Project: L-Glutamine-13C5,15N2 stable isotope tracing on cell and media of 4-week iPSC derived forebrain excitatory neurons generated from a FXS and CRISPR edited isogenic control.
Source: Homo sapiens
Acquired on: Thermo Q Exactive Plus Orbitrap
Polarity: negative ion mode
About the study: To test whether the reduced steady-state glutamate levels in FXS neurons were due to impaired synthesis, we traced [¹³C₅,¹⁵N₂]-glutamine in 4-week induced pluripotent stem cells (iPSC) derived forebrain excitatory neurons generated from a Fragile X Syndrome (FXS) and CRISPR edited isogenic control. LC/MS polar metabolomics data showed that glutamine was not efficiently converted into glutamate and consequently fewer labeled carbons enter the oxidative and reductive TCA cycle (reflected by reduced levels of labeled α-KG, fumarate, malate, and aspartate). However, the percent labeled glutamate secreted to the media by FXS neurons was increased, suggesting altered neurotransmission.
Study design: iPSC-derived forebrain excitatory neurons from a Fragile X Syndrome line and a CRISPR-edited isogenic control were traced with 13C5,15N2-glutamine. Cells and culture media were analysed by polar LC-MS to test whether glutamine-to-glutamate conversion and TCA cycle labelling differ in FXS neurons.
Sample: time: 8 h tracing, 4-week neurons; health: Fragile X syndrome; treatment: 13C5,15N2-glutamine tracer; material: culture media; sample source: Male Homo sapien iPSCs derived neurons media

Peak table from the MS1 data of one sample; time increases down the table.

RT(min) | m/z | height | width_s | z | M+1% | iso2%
7.26 | 181.051 | 2.0e5 | 9 | - | - | -
7.26 | 229.049 | 1.6e5 | 4 | - | - | -
7.26 | 199.098 | 1.6e5 | 9 | - | - | -
7.26 | 195.051 | 1.6e5 | 14 | - | - | -
7.26 | 265.085 | 1.4e5 | 4 | - | - | -
7.26 | 316.981 | 1.4e5 | 6 | - | - | -
7.26 | 96.976 | 1.3e5 | 7 | - | - | -
7.26 | 170.832 | 1.3e5 | 7 | - | - | -
7.26 | 256.096 | 1.2e5 | 10 | - | - | -
7.26 | 287.127 | 1.2e5 | 4 | - | - | -
7.26 | 235.083 | 1.2e5 | 7 | - | - | -
7.26 | 265.121 | 1.2e5 | 4 | - | - | -
7.26 | 235.074 | 1.2e5 | 4 | - | - | -
7.26 | 239.004 | 2.8e5 | 7 | - | - | -
7.28 | 136.876 | 4.6e5 | 14 | - | - | -
7.28 | 172.957 | 4.5e5 | 22 | - | - | -
7.28 | 293.055 | 2.8e5 | 7 | 1 | 7 | 36
7.28 | 165.836 | 2.7e5 | 17 | - | - | -
7.28 | 311.045 | 2.4e5 | 9 | - | - | -
7.28 | 233.924 | 2.3e5 | 20 | - | - | -
7.28 | 143.070 | 1.6e5 | 19 | - | - | -
7.28 | 371.009 | 1.3e5 | 9 | - | - | -
7.28 | 253.086 | 6.3e5 | 10 | 1 | 10 | -
7.28 | 312.909 | 3.8e5 | 16 | 1 | 29 | -
7.28 | 330.919 | 3.3e5 | 14 | 1 | 35 | 59
7.30 | 138.874 | 4.9e5 | 14 | - | - | -
7.30 | 289.070 | 2.2e5 | 10 | - | - | -
7.30 | 140.872 | 1.8e5 | 13 | - | - | -
7.30 | 418.113 | 1.7e5 | 11 | - | - | -
7.30 | 336.899 | 1.5e5 | 16 | - | - | -
7.30 | 171.102 | 1.4e5 | 13 | - | - | -
7.30 | 441.001 | 1.3e5 | 13 | 1 | 22 | -
7.31 | 475.111 | 1.8e5 | 10 | 1 | 20 | -
7.31 | 326.092 | 1.3e5 | 9 | - | - | -
7.31 | 249.024 | 1.3e5 | 11 | - | - | -
7.33 | 363.023 | 8.3e5 | 13 | 1 | 12 | 4
7.33 | 288.909 | 5.6e5 | 22 | - | - | -
7.33 | 286.047 | 3.3e5 | 11 | - | - | -
7.33 | 287.912 | 2.7e5 | 20 | - | - | -
7.33 | 276.932 | 2.0e5 | 18 | - | - | -
7.33 | 152.883 | 1.8e5 | 10 | - | - | -
7.33 | 150.886 | 1.7e5 | 6 | - | - | -
7.33 | 314.906 | 1.7e5 | 16 | - | - | -
7.33 | 154.946 | 1.5e5 | 20 | - | - | -
7.33 | 406.903 | 1.3e5 | 9 | - | - | -
7.33 | 270.798 | 1.2e5 | 9 | - | - | -
7.33 | 267.035 | 2.3e5 | 13 | - | - | -
7.35 | 371.137 | 9.2e5 | 10 | 1 | 16 | -
7.35 | 310.902 | 3.3e5 | 19 | - | - | -
7.35 | 206.072 | 3.2e5 | 14 | - | - | -
7.35 | 169.097 | 2.6e5 | 19 | - | - | -
7.35 | 370.140 | 2.5e5 | 9 | - | - | -
7.35 | 362.027 | 2.2e5 | 12 | - | - | -
7.35 | 389.020 | 1.3e5 | 11 | - | - | -
7.35 | 174.946 | 1.3e5 | 12 | - | - | -
7.38 | 112.984 | 7.0e5 | 10 | - | - | -
7.38 | 117.020 | 3.7e5 | 7 | - | - | -
7.38 | 78.958 | 3.4e5 | 19 | - | - | -
7.38 | 377.086 | 3.2e5 | 24 | - | - | -
7.38 | 84.019 | 1.8e5 | 7 | - | - | -
7.38 | 158.054 | 1.8e5 | 10 | - | - | -
7.38 | 268.096 | 1.7e5 | 6 | - | - | -
7.38 | 186.067 | 1.6e5 | 6 | - | - | -
7.38 | 136.014 | 1.4e5 | 6 | - | - | -
7.38 | 106.036 | 1.4e5 | 6 | - | - | -
7.38 | 167.057 | 1.4e5 | 6 | - | - | -
7.38 | 156.041 | 1.4e5 | 9 | - | - | -
7.38 | 243.065 | 1.4e5 | 6 | - | - | -
7.38 | 229.073 | 1.4e5 | 6 | - | - | -
7.38 | 126.019 | 1.3e5 | 10 | - | - | -
7.38 | 184.028 | 1.2e5 | 6 | - | - | -
7.40 | 96.921 | 3.4e5 | 22 | - | - | -
7.40 | 258.921 | 3.0e5 | 17 | - | - | -
7.40 | 217.084 | 2.0e5 | 6 | - | - | -
7.40 | 271.095 | 1.9e5 | 4 | - | - | -
7.40 | 220.083 | 1.9e5 | 4 | - | - | -
7.40 | 346.891 | 1.8e5 | 15 | 1 | 26 | -
7.40 | 248.054 | 1.7e5 | 20 | - | - | -
7.40 | 226.110 | 1.5e5 | 5 | - | - | -
7.40 | 273.111 | 1.5e5 | 4 | - | - | -
7.40 | 266.081 | 1.3e5 | 17 | - | - | -
7.40 | 221.049 | 1.3e5 | 14 | - | - | -
7.40 | 306.077 | 1.2e5 | 22 | - | - | -
7.42 | 364.890 | 3.1e5 | 19 | - | - | -
7.42 | 292.892 | 2.3e5 | 17 | - | - | -
7.42 | 252.942 | 1.7e5 | 16 | - | - | -
7.42 | 286.880 | 1.7e5 | 12 | - | - | -
7.42 | 234.922 | 1.6e5 | 19 | - | - | -
7.42 | 366.886 | 1.6e5 | 19 | - | - | -
7.42 | 234.930 | 1.2e5 | 7 | - | - | -
7.42 | 430.836 | 1.2e5 | 7 | 1 | 13 | -
7.45 | 198.954 | 5.5e5 | 19 | - | - | -
7.45 | 246.057 | 4.4e5 | 22 | - | - | -
7.45 | 370.869 | 1.9e5 | 16 | - | - | -
7.45 | 197.957 | 1.3e5 | 13 | - | - | -
7.50 | 87.007 | 5.2e5 | 24 | - | - | -
7.52 | 102.018 | 5.7e5 | 19 | - | - | -
7.52 | 290.089 | 5.2e5 | 13 | 1 | 9 | -
7.52 | 192.066 | 4.2e5 | 31 | - | - | -
7.52 | 146.866 | 3.7e5 | 17 | - | - | -
7.52 | 112.998 | 3.5e5 | 17 | - | - | -
7.52 | 144.869 | 3.4e5 | 19 | - | - | -
7.52 | 172.028 | 2.3e5 | 14 | - | - | -
7.52 | 225.054 | 1.7e5 | 3 | - | - | -
7.52 | 112.014 | 1.7e5 | 19 | - | - | -
7.52 | 80.024 | 1.5e5 | 7 | - | - | -
7.52 | 147.055 | 1.4e5 | 6 | - | - | -
7.54 | 105.018 | 8.5e5 | 21 | - | - | -
7.54 | 116.034 | 7.0e5 | 27 | - | - | -
7.54 | 160.061 | 6.0e5 | 11 | - | - | -
7.54 | 126.935 | 5.5e5 | 23 | - | - | -
7.54 | 158.081 | 4.6e5 | 21 | - | - | -
7.54 | 176.056 | 4.5e5 | 10 | - | - | -
7.54 | 128.932 | 4.3e5 | 23 | - | - | -
7.54 | 215.010 | 2.7e5 | 19 | - | - | -
7.54 | 326.065 | 2.0e5 | 10 | - | - | -
7.54 | 118.022 | 1.6e5 | 14 | - | - | -
7.54 | 133.886 | 1.4e5 | 17 | - | - | -
7.54 | 236.078 | 1.4e5 | 9 | - | - | -
7.54 | 346.879 | 1.3e5 | 17 | 1 | 11 | -
7.54 | 108.901 | 1.2e5 | 22 | - | - | -
7.54 | 345.080 | 1.2e5 | 10 | - | - | -
7.57 | 119.034 | 7.9e5 | 11 | - | - | -
7.57 | 361.008 | 7.3e5 | 6 | 1 | 14 | -
7.57 | 88.003 | 6.2e5 | 19 | - | - | -
7.57 | 318.010 | 6.1e5 | 7 | - | - | -
7.57 | 282.034 | 5.4e5 | 6 | - | - | -
7.57 | 162.842 | 4.0e5 | 23 | - | - | -
7.57 | 164.839 | 3.9e5 | 10 | - | - | -
7.57 | 163.839 | 2.4e5 | 27 | - | - | -
7.57 | 150.886 | 2.0e5 | 7 | - | - | -
7.57 | 360.011 | 2.0e5 | 4 | - | - | -
7.57 | 268.902 | 1.5e5 | 22 | - | - | -
7.57 | 268.801 | 1.5e5 | 7 | - | - | -
7.57 | 438.985 | 1.2e5 | 6 | 1 | 17 | -
7.57 | 277.051 | 1.6e5 | 12 | - | - | -
7.57 | 233.043 | 1.5e5 | 8 | - | - | -
7.59 | 71.012 | 7.1e5 | 6 | - | - | -
7.59 | 275.054 | 6.1e5 | 10 | - | - | -
7.59 | 191.019 | 4.1e5 | 13 | - | - | -
7.59 | 187.097 | 3.3e5 | 29 | - | - | -
7.59 | 224.094 | 3.1e5 | 6 | - | - | -
7.59 | 471.080 | 2.6e5 | 4 | - | - | -
7.59 | 182.047 | 2.6e5 | 20 | - | - | -
7.59 | 170.046 | 2.5e5 | 23 | - | - | -
7.59 | 176.082 | 2.4e5 | 24 | - | - | -
7.59 | 149.035 | 2.3e5 | 7 | - | - | -
7.59 | 172.051 | 2.3e5 | 6 | - | - | -
7.59 | 220.083 | 2.2e5 | 4 | - | - | -
7.59 | 496.148 | 2.0e5 | 4 | 1 | 29 | -
7.59 | 158.054 | 2.0e5 | 6 | - | - | -
7.59 | 213.017 | 1.9e5 | 9 | - | - | -
7.59 | 212.057 | 1.9e5 | 6 | - | - | -
7.59 | 178.073 | 1.8e5 | 17 | - | - | -
7.59 | 172.070 | 1.8e5 | 6 | - | - | -
7.59 | 368.124 | 1.7e5 | 20 | - | - | -
7.59 | 174.041 | 1.6e5 | 14 | - | - | -
7.59 | 370.125 | 1.5e5 | 8 | - | - | -
7.59 | 247.023 | 1.5e5 | 4 | - | - | -
7.59 | 117.045 | 1.4e5 | 7 | - | - | -
7.59 | 507.056 | 1.3e5 | 4 | - | - | -
7.59 | 226.085 | 1.3e5 | 4 | - | - | -
7.59 | 239.077 | 1.3e5 | 5 | - | - | -
7.59 | 330.077 | 1.3e5 | 7 | - | - | -
7.59 | 176.065 | 1.2e5 | 6 | - | - | -
7.59 | 225.054 | 1.2e5 | 4 | - | - | -
7.60 | 379.069 | 1.2e5 | 7 | - | - | -
7.61 | 162.838 | 9.4e5 | 10 | - | - | -
7.61 | 132.867 | 3.6e5 | 14 | - | - | -
7.61 | 164.835 | 3.3e5 | 7 | - | - | -
7.61 | 134.894 | 2.9e5 | 11 | - | - | -
7.61 | 217.019 | 1.8e5 | 14 | - | - | -
7.61 | 169.833 | 1.8e5 | 6 | - | - | -
7.61 | 167.836 | 1.7e5 | 6 | - | - | -
7.61 | 197.093 | 1.3e5 | 31 | - | - | -
7.62 | 366.058 | 1.3e5 | 7 | - | - | -
7.64 | 195.810 | 8.2e5 | 9 | - | - | -
7.64 | 139.983 | 6.0e5 | 6 | - | - | -
7.64 | 199.804 | 5.3e5 | 9 | - | - | -
7.64 | 156.066 | 2.0e5 | 38 | - | - | -
7.64 | 134.864 | 1.8e5 | 13 | - | - | -
7.64 | 269.213 | 1.7e5 | 28 | 1 | 12 | -
7.66 | 281.249 | 2.1e5 | 71 | 1 | 25 | -
7.66 | 84.019 | 1.6e5 | 13 | - | - | -
7.69 | 293.011 | 5.8e5 | 13 | - | - | -
7.69 | 295.007 | 2.4e5 | 11 | - | - | -
7.69 | 115.014 | 1.6e5 | 6 | - | - | -
7.69 | 185.154 | 1.2e5 | 18 | - | - | -
7.71 | 176.009 | 4.1e5 | 9 | - | - | -
7.73 | 94.003 | 5.3e5 | 9 | - | - | -
7.73 | 259.091 | 3.7e5 | 6 | - | - | -
7.73 | 72.008 | 3.4e5 | 16 | - | - | -
7.73 | 135.030 | 2.5e5 | 6 | - | - | -
7.73 | 164.082 | 2.5e5 | 26 | - | - | -
7.73 | 141.018 | 2.1e5 | 13 | - | - | -
7.73 | 122.063 | 2.0e5 | 13 | - | - | -
7.73 | 115.050 | 1.7e5 | 26 | - | - | -
7.73 | 200.053 | 1.7e5 | 6 | - | - | -
7.73 | 97.003 | 1.6e5 | 17 | - | - | -
7.73 | 164.065 | 1.3e5 | 9 | - | - | -
7.73 | 106.048 | 1.2e5 | 10 | - | - | -
7.73 | 123.030 | 1.2e5 | 10 | - | - | -
7.74 | 353.090 | 5.5e5 | 10 | 1 | 15 | -
7.74 | 352.094 | 1.8e5 | 9 | - | - | -
7.76 | 188.020 | 1.4e5 | 9 | - | - | -
7.76 | 103.039 | 1.4e5 | 17 | - | - | -
7.76 | 375.154 | 1.7e5 | 8 | - | - | -
7.78 | 369.121 | 6.8e5 | 31 | - | - | -
7.78 | 306.101 | 5.4e5 | 10 | - | - | -
7.78 | 271.103 | 4.7e5 | 7 | - | - | -
7.78 | 305.104 | 1.2e5 | 10 | - | - | -
7.80 | 292.073 | 3.3e5 | 14 | - | - | -
7.80 | 135.030 | 3.1e5 | 9 | - | - | -
7.80 | 107.037 | 2.0e5 | 6 | - | - | -
7.80 | 192.077 | 1.7e5 | 11 | - | - | -
7.80 | 188.082 | 1.3e5 | 13 | - | - | -
7.80 | 242.069 | 1.3e5 | 4 | - | - | -
7.80 | 294.070 | 1.2e5 | 13 | - | - | -
7.83 | 76.969 | 9.2e5 | 103 | - | - | -
7.83 | 141.018 | 2.1e5 | 7 | - | - | -
7.83 | 319.100 | 1.7e5 | 13 | - | - | -
7.83 | 152.995 | 1.5e5 | 8 | - | - | -
7.85 | 197.022 | 6.8e5 | 14 | - | - | -
7.85 | 169.097 | 2.4e5 | 17 | - | - | -
7.85 | 282.034 | 1.8e5 | 14 | - | - | -
7.85 | 205.052 | 1.4e5 | 16 | - | - | -
7.86 | 387.165 | 8.3e5 | 10 | 1 | 15 | -
7.88 | 256.096 | 9.8e5 | 13 | 1 | 11 | -
7.88 | 242.080 | 9.6e5 | 14 | 1 | 9 | -
7.88 | 283.114 | 7.7e5 | 8 | 1 | 11 | -
7.88 | 78.958 | 2.7e5 | 16 | - | - | -
7.88 | 242.052 | 2.7e5 | 4 | - | - | -
7.88 | 226.048 | 2.6e5 | 11 | - | - | -
7.88 | 92.046 | 1.8e5 | 10 | - | - | -
7.88 | 225.061 | 1.7e5 | 9 | - | - | -
7.88 | 367.087 | 1.4e5 | 8 | - | - | -
7.88 | 137.071 | 1.3e5 | 18 | - | - | -
7.88 | 328.117 | 3.3e5 | 13 | - | - | -
7.88 | 367.130 | 1.2e5 | 20 | - | - | -
7.90 | 145.061 | 5.5e5 | 4 | - | - | -
7.90 | 83.012 | 5.0e5 | 33 | - | - | -
7.90 | 76.003 | 4.4e5 | 7 | - | - | -
7.90 | 95.013 | 3.4e5 | 17 | - | - | -
7.90 | 141.018 | 2.5e5 | 17 | - | - | -
7.90 | 123.008 | 2.0e5 | 28 | - | - | -
7.90 | 282.066 | 2.0e5 | 16 | - | - | -
7.90 | 339.200 | 1.8e5 | 24 | 1 | 29 | -
7.90 | 302.101 | 1.8e5 | 16 | - | - | -
7.90 | 436.159 | 1.5e5 | 13 | - | - | -
7.90 | 297.153 | 1.4e5 | 37 | 1 | 14 | -
7.90 | 212.065 | 1.3e5 | 10 | - | - | -
7.90 | 239.140 | 1.2e5 | 27 | - | - | -
7.92 | 125.023 | 7.3e5 | 30 | - | - | -
7.92 | 359.120 | 6.2e5 | 7 | 1 | 11 | -
7.92 | 546.173 | 5.4e5 | 11 | - | - | -
7.92 | 160.081 | 3.9e5 | 16 | - | - | -
7.92 | 72.992 | 3.8e5 | 26 | - | - | -
7.92 | 111.008 | 2.9e5 | 38 | - | - | -
7.92 | 316.117 | 1.6e5 | 12 | - | - | -
7.92 | 401.076 | 1.5e5 | 11 | 1 | 14 | -
7.92 | 294.179 | 1.4e5 | 17 | - | - | -
7.92 | 463.094 | 1.4e5 | 14 | - | - | -
7.92 | 205.035 | 1.4e5 | 16 | - | - | -
7.92 | 334.126 | 1.4e5 | 6 | - | - | -
7.92 | 349.162 | 1.3e5 | 8 | - | - | -
7.92 | 135.011 | 1.3e5 | 18 | - | - | -
7.95 | 86.023 | 9.7e5 | 23 | - | - | -
7.95 | 121.028 | 9.6e5 | 21 | - | - | -
7.95 | 99.007 | 5.4e5 | 34 | - | - | -
7.95 | 135.030 | 4.5e5 | 7 | - | - | -
7.95 | 79.029 | 4.5e5 | 8 | - | - | -
7.95 | 108.038 | 4.4e5 | 4 | - | - | -
7.95 | 147.030 | 3.8e5 | 13 | - | - | -
7.95 | 104.024 | 3.8e5 | 8 | - | - | -
7.95 | 98.035 | 2.8e5 | 23 | - | - | -
7.95 | 305.124 | 2.7e5 | 7 | - | - | -
7.95 | 203.057 | 2.6e5 | 4 | - | - | -
7.95 | 92.032 | 2.5e5 | 23 | - | - | -
7.95 | 123.030 | 2.5e5 | 4 | - | - | -
7.95 | 117.045 | 2.4e5 | 4 | - | - | -
7.95 | 94.040 | 2.4e5 | 10 | - | - | -
7.95 | 108.044 | 2.3e5 | 57 | - | - | -
7.95 | 185.046 | 2.2e5 | 4 | - | - | -
7.95 | 149.054 | 2.1e5 | 24 | - | - | -
7.95 | 93.045 | 2.0e5 | 37 | - | - | -
7.95 | 187.073 | 1.8e5 | 7 | - | - | -
7.95 | 201.089 | 1.8e5 | 7 | - | - | -
7.95 | 96.044 | 1.7e5 | 33 | - | - | -
7.95 | 122.071 | 1.5e5 | 7 | - | - | -
7.95 | 189.041 | 1.5e5 | 10 | - | - | -
7.95 | 153.066 | 1.2e5 | 6 | - | - | -
7.97 | 73.028 | 4.1e5 | 44 | - | - | -
7.97 | 311.169 | 3.8e5 | 33 | - | - | -
7.97 | 97.028 | 3.5e5 | 33 | - | - | -
7.97 | 114.027 | 3.5e5 | 16 | - | - | -
7.97 | 265.148 | 2.0e5 | 20 | - | - | -
7.97 | 170.996 | 1.8e5 | 35 | - | - | -
7.97 | 385.116 | 1.8e5 | 14 | 1 | 9 | -
7.97 | 115.003 | 1.5e5 | 27 | - | - | -
7.97 | 445.083 | 3.9e5 | 13 | - | - | -
7.97 | 409.176 | 3.1e5 | 8 | - | - | -
7.99 | 237.124 | 5.8e5 | 54 | - | - | -
7.99 | 148.064 | 5.3e5 | 6 | - | - | -
7.99 | 326.122 | 4.9e5 | 11 | 1 | 16 | -
7.99 | 331.140 | 4.9e5 | 10 | - | - | -
7.99 | 330.142 | 1.9e5 | 11 | - | - | -
7.99 | 246.076 | 1.2e5 | 7 | - | - | -
8.00 | 554.159 | 2.2e5 | 8 | - | - | -
8.02 | 108.011 | 9.4e5 | 11 | - | - | -
8.02 | 175.024 | 7.7e5 | 14 | - | - | -
8.02 | 152.065 | 7.5e5 | 7 | - | - | -
8.02 | 288.076 | 5.2e5 | 7 | 1 | 9 | -
8.02 | 555.155 | 4.3e5 | 8 | 1 | 25 | -
8.02 | 231.099 | 2.6e5 | 15 | - | - | -
8.02 | 326.139 | 2.5e5 | 18 | - | - | -
8.02 | 392.103 | 1.6e5 | 7 | - | - | -
8.02 | 281.027 | 1.5e5 | 10 | - | - | -
8.02 | 410.114 | 1.4e5 | 7 | - | - | -
8.02 | 314.126 | 8.2e5 | 18 | - | - | -
8.04 | 325.126 | 6.1e5 | 10 | 1 | 20 | 15
8.04 | 383.100 | 4.7e5 | 10 | 1 | 13 | -
8.04 | 95.979 | 4.4e5 | 104 | - | - | -
8.04 | 340.122 | 3.2e5 | 8 | - | - | -
8.04 | 152.010 | 2.6e5 | 16 | - | - | -
8.04 | 502.176 | 2.5e5 | 8 | 1 | 20 | -
8.04 | 194.083 | 2.4e5 | 13 | - | - | -
8.04 | 89.055 | 2.3e5 | 16 | - | - | -
8.04 | 131.057 | 1.7e5 | 14 | - | - | -
8.04 | 283.075 | 1.6e5 | 8 | - | - | -
8.04 | 382.104 | 1.5e5 | 8 | - | - | -
8.04 | 501.179 | 1.3e5 | 7 | - | - | -
8.06 | 154.076 | 8.3e5 | 17 | - | - | -
8.06 | 152.077 | 7.2e5 | 16 | - | - | -
8.06 | 128.047 | 6.0e5 | 16 | - | - | -
8.06 | 321.121 | 2.5e5 | 18 | - | - | -
8.06 | 305.099 | 1.7e5 | 8 | - | - | -
8.06 | 259.095 | 1.3e5 | 12 | - | - | -
8.06 | 248.079 | 1.3e5 | 4 | - | - | -
8.06 | 285.111 | 1.2e5 | 6 | - | - | -
8.09 | 127.050 | 8.9e5 | 18 | - | - | -
8.09 | 133.064 | 6.1e5 | 17 | - | - | -
8.09 | 125.003 | 4.5e5 | 10 | - | - | -
8.09 | 126.002 | 3.8e5 | 8 | - | - | -
8.09 | 465.137 | 1.2e5 | 7 | - | - | -
8.11 | 541.058 | 5.0e5 | 13 | - | - | -
8.11 | 96.976 | 2.7e5 | 74 | - | - | -
8.11 | 149.062 | 2.6e5 | 16 | - | - | -
8.11 | 529.159 | 2.4e5 | 16 | 1 | 21 | -
8.11 | 299.070 | 2.1e5 | 10 | - | - | -
8.11 | 140.034 | 1.5e5 | 40 | - | - | -
8.11 | 79.956 | 1.4e5 | 8 | - | - | -
8.11 | 480.203 | 1.2e5 | 16 | - | - | -
8.13 | 119.024 | 8.6e5 | 17 | - | - | -
8.13 | 184.062 | 8.1e5 | 23 | - | - | -
8.13 | 157.122 | 7.7e5 | 64 | - | - | -
8.13 | 190.073 | 7.6e5 | 24 | - | - | -
8.13 | 138.066 | 7.4e5 | 24 | - | - | -
8.13 | 97.039 | 7.0e5 | 51 | - | - | -
8.13 | 210.078 | 6.6e5 | 26 | - | - | -
8.13 | 164.046 | 6.0e5 | 24 | - | - | -
8.13 | 108.055 | 5.9e5 | 24 | - | - | -
8.13 | 225.089 | 5.6e5 | 11 | - | - | -
8.13 | 117.020 | 5.4e5 | 6 | - | - | -
8.13 | 161.082 | 5.2e5 | 23 | - | - | -
8.13 | 120.019 | 5.2e5 | 24 | - | - | -
8.13 | 228.089 | 5.2e5 | 14 | - | - | -
8.13 | 150.030 | 5.1e5 | 26 | - | - | -
8.13 | 94.029 | 5.0e5 | 64 | - | - | -
8.13 | 140.045 | 5.0e5 | 14 | - | - | -
8.13 | 174.066 | 4.9e5 | 38 | - | - | -
8.13 | 138.030 | 4.7e5 | 26 | - | - | -
8.13 | 116.050 | 4.6e5 | 16 | - | - | -
8.13 | 183.067 | 4.6e5 | 26 | - | - | -
8.13 | 96.055 | 4.5e5 | 27 | - | - | -
8.13 | 204.089 | 4.4e5 | 26 | - | - | -
8.13 | 196.062 | 4.4e5 | 24 | - | - | -
8.13 | 155.035 | 4.3e5 | 24 | - | - | -
8.13 | 212.094 | 4.3e5 | 27 | - | - | -
8.13 | 169.051 | 4.2e5 | 26 | - | - | -
8.13 | 113.034 | 4.1e5 | 30 | - | - | -
8.13 | 119.060 | 4.1e5 | 27 | - | - | -
8.13 | 200.057 | 4.1e5 | 33 | - | - | -
8.13 | 156.056 | 4.0e5 | 24 | - | - | -
8.13 | 178.061 | 3.8e5 | 26 | - | - | -
8.13 | 158.071 | 3.7e5 | 26 | - | - | -
8.13 | 177.041 | 3.7e5 | 37 | - | - | -
8.13 | 243.100 | 3.7e5 | 11 | - | - | -
8.13 | 76.003 | 3.6e5 | 10 | - | - | -
8.13 | 158.035 | 3.5e5 | 23 | - | - | -
8.13 | 142.040 | 3.4e5 | 26 | - | - | -
8.13 | 137.046 | 3.4e5 | 24 | - | - | -
8.13 | 191.093 | 3.3e5 | 23 | - | - | -
8.13 | 199.073 | 3.3e5 | 21 | - | - | -
8.13 | 211.073 | 3.3e5 | 26 | - | - | -
8.13 | 241.084 | 3.2e5 | 11 | - | - | -
8.13 | 164.082 | 3.2e5 | 26 | - | - | -
8.13 | 185.046 | 3.2e5 | 17 | - | - | -
8.13 | 467.128 | 3.2e5 | 11 | 1 | 12 | -
8.13 | 242.105 | 3.2e5 | 4 | - | - | -
8.13 | 172.051 | 3.1e5 | 24 | - | - | -
